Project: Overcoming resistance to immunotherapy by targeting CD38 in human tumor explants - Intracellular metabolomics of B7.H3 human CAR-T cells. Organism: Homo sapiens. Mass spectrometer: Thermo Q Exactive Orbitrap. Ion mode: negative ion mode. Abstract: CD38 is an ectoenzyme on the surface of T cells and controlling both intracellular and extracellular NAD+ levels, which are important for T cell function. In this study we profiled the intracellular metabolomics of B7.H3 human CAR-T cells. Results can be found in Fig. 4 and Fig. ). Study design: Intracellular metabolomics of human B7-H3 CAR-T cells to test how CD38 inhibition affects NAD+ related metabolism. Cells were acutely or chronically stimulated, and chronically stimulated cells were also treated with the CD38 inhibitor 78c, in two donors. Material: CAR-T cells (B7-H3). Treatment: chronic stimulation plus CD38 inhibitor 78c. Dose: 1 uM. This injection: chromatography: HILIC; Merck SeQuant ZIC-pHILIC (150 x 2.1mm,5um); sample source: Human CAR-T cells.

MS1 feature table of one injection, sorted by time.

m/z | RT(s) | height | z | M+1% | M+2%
202.073 | 48 | 6.7e5 | - | - | -
161.047 | 48 | 6.6e5 | - | - | -
189.078 | 48 | 6.5e5 | - | - | -
111.020 | 48 | 6.2e5 | - | - | -
149.046 | 48 | 6.2e5 | - | - | -
110.036 | 48 | 5.9e5 | - | - | -
152.046 | 48 | 5.5e5 | - | - | -
186.078 | 48 | 5.4e5 | - | - | -
138.067 | 48 | 5.1e5 | - | - | -
137.035 | 48 | 5.0e5 | - | - | -
121.040 | 48 | 5.0e5 | - | - | -
92.025 | 48 | 4.8e5 | - | - | -
98.024 | 48 | 4.8e5 | - | - | -
135.067 | 48 | 4.8e5 | - | - | -
166.062 | 48 | 4.8e5 | - | - | -
187.062 | 48 | 4.8e5 | - | - | -
97.040 | 48 | 4.7e5 | - | - | -
216.089 | 48 | 4.6e5 | - | - | -
164.046 | 48 | 4.4e5 | - | - | -
172.062 | 48 | 4.3e5 | - | - | -
198.078 | 48 | 4.3e5 | - | - | -
173.046 | 48 | 4.2e5 | - | - | -
113.035 | 48 | 4.2e5 | - | - | -
160.062 | 48 | 4.2e5 | - | - | -
200.094 | 48 | 4.1e5 | - | - | -
119.025 | 48 | 3.8e5 | - | - | -
193.073 | 48 | 3.8e5 | - | - | -
225.089 | 48 | 3.7e5 | - | - | -
190.073 | 48 | 3.7e5 | - | - | -
178.062 | 48 | 3.6e5 | - | - | -
160.051 | 48 | 3.6e5 | - | - | -
140.046 | 48 | 3.6e5 | - | - | -
191.057 | 48 | 3.5e5 | - | - | -
139.051 | 48 | 3.4e5 | - | - | -
184.062 | 48 | 3.4e5 | - | - | -
205.073 | 48 | 3.4e5 | - | - | -
144.056 | 48 | 3.4e5 | - | - | -
214.073 | 48 | 3.4e5 | - | - | -
150.031 | 48 | 3.4e5 | - | - | -
173.083 | 48 | 3.3e5 | - | - | -
108.056 | 48 | 3.3e5 | - | - | -
134.072 | 48 | 3.3e5 | - | - | -
201.078 | 48 | 3.2e5 | - | - | -
146.072 | 48 | 3.1e5 | - | - | -
146.036 | 48 | 3.1e5 | - | - | -
123.020 | 48 | 3.0e5 | - | - | -
210.078 | 48 | 3.0e5 | - | - | -
127.051 | 48 | 2.9e5 | - | - | -
200.057 | 48 | 2.9e5 | - | - | -
120.020 | 48 | 2.9e5 | - | - | -
133.040 | 48 | 2.9e5 | - | - | -
158.047 | 48 | 2.8e5 | - | - | -
151.051 | 48 | 2.8e5 | - | - | -
138.031 | 48 | 2.8e5 | - | - | -
151.062 | 48 | 2.8e5 | - | - | -
137.046 | 48 | 2.7e5 | - | - | -
135.056 | 48 | 2.6e5 | - | - | -
154.062 | 48 | 2.5e5 | - | - | -
191.093 | 48 | 2.5e5 | - | - | -
176.046 | 48 | 2.4e5 | - | - | -
174.078 | 48 | 2.4e5 | - | - | -
228.088 | 48 | 2.4e5 | - | - | -
180.077 | 48 | 2.4e5 | - | - | -
177.041 | 48 | 2.4e5 | - | - | -
232.083 | 48 | 2.3e5 | - | - | -
203.093 | 48 | 2.3e5 | - | - | -
162.078 | 48 | 2.3e5 | - | - | -
96.009 | 48 | 2.3e5 | - | - | -
161.083 | 48 | 2.3e5 | - | - | -
174.067 | 48 | 2.3e5 | - | - | -
241.084 | 48 | 2.3e5 | - | - | -
185.083 | 48 | 2.3e5 | - | - | -
162.031 | 48 | 2.2e5 | - | - | -
310.902 | 48 | 2.2e5 | - | - | -
104.025 | 48 | 2.2e5 | - | - | -
126.031 | 48 | 2.2e5 | - | - | -
243.099 | 48 | 2.2e5 | - | - | -
114.019 | 48 | 2.2e5 | - | - | -
155.046 | 48 | 2.2e5 | - | - | -
112.040 | 48 | 2.2e5 | - | - | -
188.057 | 48 | 2.2e5 | - | - | -
84.020 | 48 | 2.2e5 | - | - | -
153.030 | 48 | 2.1e5 | - | - | -
204.089 | 48 | 2.1e5 | - | - | -
203.057 | 48 | 2.1e5 | - | - | -
165.078 | 48 | 2.1e5 | - | - | -
230.104 | 48 | 2.1e5 | - | - | -
164.083 | 48 | 2.0e5 | - | - | -
199.073 | 48 | 2.0e5 | - | - | -
255.099 | 48 | 2.0e5 | - | - | -
213.089 | 48 | 2.0e5 | - | - | -
217.073 | 48 | 2.0e5 | - | - | -
370.868 | 48 | 2.0e5 | - | - | -
141.067 | 48 | 1.9e5 | - | - | -
147.031 | 48 | 1.9e5 | - | - | -
136.015 | 48 | 1.9e5 | - | - | -
149.083 | 48 | 1.9e5 | - | - | -
135.031 | 48 | 1.9e5 | - | - | -
292.891 | 48 | 1.9e5 | - | - | -
116.025 | 48 | 1.8e5 | - | - | -
176.082 | 48 | 1.8e5 | - | - | -
190.062 | 48 | 1.8e5 | - | - | -
143.082 | 48 | 1.8e5 | - | - | -
188.093 | 48 | 1.8e5 | - | - | -
135.020 | 48 | 1.7e5 | - | - | -
183.067 | 48 | 1.7e5 | - | - | -
237.089 | 48 | 1.7e5 | - | - | -
226.073 | 48 | 1.7e5 | - | - | -
212.093 | 48 | 1.7e5 | - | - | -
100.004 | 48 | 1.7e5 | - | - | -
230.068 | 48 | 1.7e5 | - | - | -
180.041 | 48 | 1.7e5 | - | - | -
94.030 | 48 | 1.7e5 | - | - | -
219.088 | 48 | 1.7e5 | - | - | -
95.980 | 49 | 9.4e5 | - | - | -
132.056 | 61 | 1.3e6 | - | - | -
121.052 | 61 | 9.4e5 | - | - | -
145.052 | 61 | 8.8e5 | - | - | -
163.062 | 61 | 7.4e5 | 1 | 8 | -
177.078 | 61 | 3.4e5 | - | - | -
202.073 | 61 | 3.2e5 | - | - | -
125.035 | 61 | 2.6e5 | - | - | -
179.057 | 61 | 2.5e5 | - | - | -
200.094 | 61 | 2.2e5 | - | - | -
152.046 | 61 | 2.2e5 | - | - | -
160.062 | 61 | 2.1e5 | - | - | -
225.089 | 61 | 2.1e5 | - | - | -
164.046 | 61 | 1.9e5 | - | - | -
370.868 | 68 | 1.8e5 | - | - | -
76.970 | 93 | 1.3e6 | - | - | -
773.536 | 93 | 1.0e6 | 1 | 77 | -
465.304 | 93 | 3.9e5 | 1 | 31 | -
857.521 | 93 | 2.9e5 | 1 | 49 | -
819.520 | 93 | 2.6e5 | 1 | 43 | -
865.506 | 93 | 2.3e5 | 1 | 79 | -
833.519 | 93 | 2.3e5 | - | - | -
867.521 | 93 | 2.0e5 | 1 | 74 | -
907.535 | 93 | 2.0e5 | 1 | 64 | -
883.537 | 94 | 1.3e6 | 1 | 49 | -
107.036 | 94 | 1.3e6 | - | - | -
911.566 | 94 | 6.1e5 | 1 | 44 | -
836.547 | 94 | 5.3e5 | 1 | 41 | -
834.530 | 94 | 5.0e5 | - | - | -
812.546 | 94 | 4.5e5 | 1 | 42 | -
745.504 | 94 | 4.1e5 | - | - | -
771.521 | 94 | 3.3e5 | - | - | -
797.536 | 94 | 2.7e5 | 1 | 53 | -
913.581 | 94 | 2.6e5 | 1 | 59 | -
489.276 | 95 | 1.1e6 | 1 | 32 | -
747.518 | 95 | 1.0e6 | - | - | -
861.553 | 95 | 8.4e5 | 1 | 53 | 29
772.530 | 95 | 5.2e5 | - | - | -
909.551 | 95 | 4.4e5 | 1 | 55 | -
835.534 | 95 | 4.3e5 | - | - | -
859.537 | 95 | 4.3e5 | 1 | 45 | -
915.599 | 95 | 2.5e5 | 1 | 53 | -
281.150 | 95 | 2.3e5 | - | - | -
838.562 | 95 | 1.9e5 | - | - | -
726.545 | 95 | 1.9e5 | - | - | -
821.534 | 95 | 1.8e5 | - | - | -
722.514 | 96 | 1.6e6 | 1 | 47 | 27
746.513 | 96 | 1.2e6 | - | - | -
95.980 | 96 | 1.0e6 | - | - | -
750.547 | 96 | 7.8e5 | 1 | 41 | -
788.549 | 96 | 7.6e5 | 1 | 51 | 37
655.422 | 96 | 6.5e5 | 1 | 40 | -
764.526 | 96 | 4.9e5 | - | - | -
786.532 | 96 | 4.6e5 | 1 | 43 | -
894.588 | 96 | 4.0e5 | - | - | -
395.243 | 96 | 3.5e5 | - | - | -
855.598 | 96 | 3.1e5 | - | - | -
814.562 | 96 | 3.1e5 | - | - | -
536.503 | 96 | 2.3e5 | 1 | 40 | -
867.561 | 96 | 2.1e5 | - | - | -
760.517 | 96 | 1.9e5 | - | - | -
573.331 | 96 | 1.9e5 | - | - | -
163.062 | 98 | 9.4e5 | - | - | -
232.924 | 98 | 8.4e5 | - | - | -
485.280 | 98 | 6.8e5 | - | - | -
766.543 | 98 | 6.1e5 | 1 | 54 | -
826.562 | 98 | 5.5e5 | 1 | 53 | -
742.540 | 98 | 5.1e5 | 1 | 48 | -
810.531 | 98 | 4.6e5 | 1 | 52 | -
871.592 | 98 | 3.7e5 | - | - | -
292.891 | 98 | 2.4e5 | - | - | -
255.099 | 98 | 2.3e5 | - | - | -
878.594 | 98 | 2.1e5 | - | - | -
365.342 | 98 | 1.9e5 | - | - | -
150.030 | 98 | 1.9e5 | - | - | -
868.573 | 99 | 7.9e5 | 1 | 67 | -
842.558 | 99 | 7.5e5 | 1 | 52 | -
473.282 | 99 | 5.8e5 | 1 | 24 | -
892.573 | 99 | 2.7e5 | 1 | 46 | -
455.267 | 99 | 2.2e5 | - | - | -
381.231 | 99 | 2.2e5 | - | - | -
149.009 | 99 | 2.2e5 | - | - | -
529.303 | 99 | 2.0e5 | - | - | -
840.543 | 99 | 1.9e5 | - | - | -
716.525 | 99 | 1.8e5 | - | - | -
777.562 | 99 | 1.7e5 | - | - | -
846.590 | 100 | 1.5e6 | 1 | 47 | -
818.557 | 100 | 8.6e5 | 1 | 50 | -
313.077 | 100 | 7.5e5 | - | - | -
844.574 | 100 | 6.1e5 | 1 | 50 | -
828.577 | 100 | 5.7e5 | 1 | 51 | -
852.579 | 100 | 5.6e5 | 1 | 55 | -
854.594 | 100 | 4.9e5 | - | - | -
311.295 | 100 | 4.0e5 | 1 | 23 | -
866.558 | 100 | 3.4e5 | - | - | -
700.531 | 100 | 2.7e5 | 1 | 41 | -
896.603 | 100 | 2.3e5 | 1 | 47 | -
849.607 | 100 | 1.9e5 | - | - | -
373.276 | 100 | 1.7e5 | - | - | -
397.226 | 101 | 9.2e5 | - | - | -
870.589 | 101 | 7.7e5 | - | - | -
367.215 | 101 | 7.0e5 | 1 | 19 | -
441.252 | 101 | 6.2e5 | 1 | 24 | -
720.498 | 101 | 3.4e5 | - | - | -
303.232 | 101 | 2.9e5 | - | - | -
856.609 | 101 | 2.4e5 | - | - | -
765.530 | 101 | 2.1e5 | - | - | -
239.238 | 101 | 2.1e5 | - | - | -
486.284 | 101 | 2.1e5 | - | - | -
431.337 | 101 | 1.9e5 | - | - | -
327.232 | 101 | 1.9e5 | - | - | -
765.573 | 101 | 1.9e5 | - | - | -
921.320 | 101 | 1.7e5 | - | - | -
353.200 | 102 | 1.5e6 | 1 | 21 | 16
323.189 | 102 | 1.1e6 | 1 | 24 | -
792.541 | 102 | 9.8e5 | 1 | 45 | 20
671.143 | 102 | 8.5e5 | 1 | 40 | -
778.562 | 102 | 5.4e5 | 1 | 44 | -
411.242 | 102 | 4.1e5 | 1 | 30 | -
337.204 | 102 | 2.9e5 | - | - | -
807.597 | 102 | 2.4e5 | - | - | -
832.571 | 102 | 1.8e5 | - | - | -
714.509 | 102 | 1.7e5 | - | - | -
269.248 | 103 | 4.0e5 | - | - | -
339.163 | 103 | 3.8e5 | - | - | -
804.578 | 103 | 3.6e5 | 1 | 52 | -
403.306 | 103 | 3.4e5 | - | - | -
205.159 | 103 | 3.3e5 | - | - | -
872.603 | 103 | 3.0e5 | 1 | 46 | -
686.423 | 103 | 2.9e5 | 1 | 33 | -
822.578 | 103 | 2.7e5 | - | - | -
369.980 | 103 | 2.3e5 | - | - | -
79.957 | 103 | 2.1e5 | - | - | -
329.269 | 103 | 2.0e5 | - | - | -
314.077 | 103 | 2.0e5 | - | - | -
426.967 | 103 | 2.0e5 | - | - | -
768.556 | 103 | 1.9e5 | - | - | -
895.592 | 103 | 1.7e5 | - | - | -
388.155 | 103 | 1.7e5 | - | - | -
763.563 | 104 | 1.3e6 | 1 | 49 | -
323.168 | 104 | 4.5e5 | - | - | -
528.272 | 104 | 4.3e5 | - | - | -
183.011 | 104 | 4.2e5 | - | - | -
830.591 | 104 | 2.9e5 | - | - | -
398.229 | 104 | 2.2e5 | - | - | -
447.133 | 104 | 2.0e5 | - | - | -
806.557 | 104 | 2.0e5 | 1 | 72 | -
761.548 | 104 | 1.9e5 | - | - | -
283.137 | 106 | 1.3e6 | 1 | 15 | 7
279.123 | 106 | 1.1e6 | 1 | 23 | 19
295.137 | 106 | 1.0e6 | 1 | 18 | 31
309.152 | 106 | 9.4e5 | 1 | 21 | 38
375.248 | 106 | 6.0e5 | - | - | -
325.147 | 106 | 5.0e5 | - | - | -
385.178 | 106 | 4.7e5 | - | - | -
341.179 | 106 | 4.7e5 | - | - | -
848.602 | 106 | 4.4e5 | - | - | -
806.593 | 106 | 4.3e5 | - | - | -
241.217 | 106 | 3.3e5 | - | - | -
253.217 | 106 | 3.3e5 | - | - | -
471.117 | 106 | 2.9e5 | - | - | -
850.563 | 106 | 2.6e5 | - | - | -
672.405 | 106 | 2.5e5 | - | - | -
133.066 | 106 | 2.5e5 | - | - | -
315.136 | 106 | 2.4e5 | - | - | -
552.271 | 106 | 2.2e5 | - | - | -
451.253 | 106 | 2.2e5 | - | - | -
275.168 | 106 | 2.2e5 | - | - | -
907.303 | 106 | 1.7e5 | - | - | -
269.211 | 107 | 9.0e5 | 1 | 16 | -
280.952 | 107 | 6.9e5 | - | - | -
277.144 | 107 | 4.4e5 | - | - | -
281.142 | 107 | 4.3e5 | - | - | -
249.152 | 107 | 4.3e5 | - | - | -
240.058 | 107 | 3.9e5 | - | - | -
311.132 | 107 | 3.5e5 | - | - | -
269.085 | 107 | 2.9e5 | - | - | -
355.167 | 107 | 2.9e5 | - | - | -
616.472 | 107 | 1.9e5 | - | - | -
227.201 | 108 | 1.2e6 | 1 | 16 | -
327.163 | 108 | 6.6e5 | 1 | 19 | -
313.148 | 108 | 4.2e5 | - | - | -
269.121 | 108 | 2.5e5 | - | - | -
255.214 | 108 | 2.1e5 | - | - | -
293.121 | 108 | 1.7e5 | - | - | -
325.168 | 108 | 1.7e5 | - | - | -
134.036 | 109 | 1.5e6 | - | - | -
136.051 | 109 | 1.4e6 | - | - | -
223.028 | 109 | 1.4e6 | - | - | -
122.036 | 109 | 1.2e6 | - | - | -
175.062 | 109 | 1.1e6 | - | - | -
131.036 | 109 | 1.1e6 | - | - | -
133.052 | 109 | 1.0e6 | - | - | -
171.067 | 109 | 9.9e5 | - | - | -
157.052 | 109 | 9.3e5 | - | - | -
118.041 | 109 | 8.2e5 | - | - | -
159.067 | 109 | 8.1e5 | - | - | -
150.067 | 109 | 7.9e5 | - | - | -
189.078 | 109 | 7.8e5 | - | - | -
177.078 | 109 | 7.8e5 | - | - | -
162.067 | 109 | 7.1e5 | - | - | -
232.924 | 109 | 6.8e5 | - | - | -
147.067 | 109 | 6.7e5 | - | - | -
202.073 | 109 | 6.4e5 | - | - | -
187.062 | 109 | 6.3e5 | - | - | -
257.175 | 109 | 5.9e5 | - | - | -
130.041 | 109 | 5.7e5 | - | - | -
186.078 | 109 | 5.5e5 | - | - | -
125.035 | 109 | 5.4e5 | - | - | -
108.020 | 109 | 5.3e5 | - | - | -
179.057 | 109 | 5.3e5 | - | - | -
149.046 | 109 | 5.1e5 | - | - | -
166.062 | 109 | 5.0e5 | - | - | -
164.046 | 109 | 4.8e5 | - | - | -
137.035 | 109 | 4.7e5 | - | - | -
95.025 | 109 | 4.5e5 | - | - | -
173.046 | 109 | 4.5e5 | - | - | -
138.067 | 109 | 4.4e5 | - | - | -
119.025 | 109 | 4.4e5 | - | - | -
198.078 | 109 | 4.3e5 | - | - | -
173.083 | 109 | 4.3e5 | - | - | -
152.046 | 109 | 4.1e5 | - | - | -
121.040 | 109 | 4.1e5 | - | - | -
111.020 | 109 | 4.1e5 | - | - | -
160.051 | 109 | 4.0e5 | - | - | -
216.088 | 109 | 4.0e5 | - | - | -
113.035 | 109 | 3.8e5 | - | - | -
172.062 | 109 | 3.7e5 | - | - | -
248.079 | 109 | 3.7e5 | - | - | -
205.073 | 109 | 3.6e5 | - | - | -
108.056 | 109 | 3.4e5 | - | - | -
190.073 | 109 | 3.3e5 | - | - | -
135.056 | 109 | 2.9e5 | - | - | -
310.902 | 109 | 1.9e5 | - | - | -
299.258 | 109 | 1.9e5 | - | - | -
209.085 | 109 | 1.7e5 | - | - | -
216.124 | 110 | 1.4e6 | 1 | 12 | -
199.170 | 110 | 6.0e5 | - | - | -
255.069 | 110 | 3.9e5 | - | - | -
224.027 | 110 | 2.4e5 | - | - | -
267.105 | 110 | 2.3e5 | - | - | -
271.227 | 111 | 3.0e5 | - | - | -
236.096 | 111 | 2.1e5 | - | - | -
221.154 | 113 | 4.3e5 | - | - | -
485.133 | 113 | 2.7e5 | - | - | -
556.325 | 113 | 2.2e5 | - | - | -
299.026 | 113 | 1.8e5 | - | - | -
269.139 | 113 | 1.7e5 | - | - | -
584.356 | 113 | 1.7e5 | - | - | -
222.040 | 114 | 6.8e5 | - | - | -
241.054 | 114 | 5.4e5 | - | - | -
185.154 | 115 | 5.2e5 | - | - | -
367.064 | 116 | 3.5e5 | - | - | -
499.292 | 116 | 2.2e5 | - | - | -
201.067 | 116 | 1.9e5 | - | - | -
82.041 | 117 | 1.5e6 | - | - | -
198.078 | 117 | 1.5e6 | - | - | -
187.062 | 117 | 1.5e6 | - | - | -
123.056 | 117 | 1.5e6 | - | - | -
138.067 | 117 | 1.4e6 | - | - | -
172.062 | 117 | 1.4e6 | - | - | -
125.035 | 117 | 1.4e6 | - | - | -
119.025 | 117 | 1.4e6 | - | - | -
135.067 | 117 | 1.4e6 | - | - | -
121.040 | 117 | 1.4e6 | - | - | -
160.051 | 117 | 1.4e6 | - | - | -
200.094 | 117 | 1.4e6 | - | - | -
152.046 | 117 | 1.3e6 | - | - | -
166.062 | 117 | 1.3e6 | - | - | -
160.062 | 117 | 1.3e6 | - | - | -
214.073 | 117 | 1.3e6 | - | - | -
164.046 | 117 | 1.3e6 | - | - | -
111.020 | 117 | 1.3e6 | - | - | -
137.035 | 117 | 1.2e6 | - | - | -
173.083 | 117 | 1.2e6 | - | - | -
201.078 | 117 | 1.2e6 | - | - | -
225.089 | 117 | 1.2e6 | - | - | -
191.057 | 117 | 1.1e6 | - | - | -
190.073 | 117 | 1.1e6 | - | - | -
110.036 | 117 | 1.1e6 | - | - | -
205.073 | 117 | 1.1e6 | - | - | -
173.046 | 117 | 1.1e6 | - | - | -
178.062 | 117 | 1.1e6 | - | - | -
154.947 | 117 | 1.1e6 | - | - | -
146.072 | 117 | 1.1e6 | - | - | -
228.088 | 117 | 1.1e6 | - | - | -
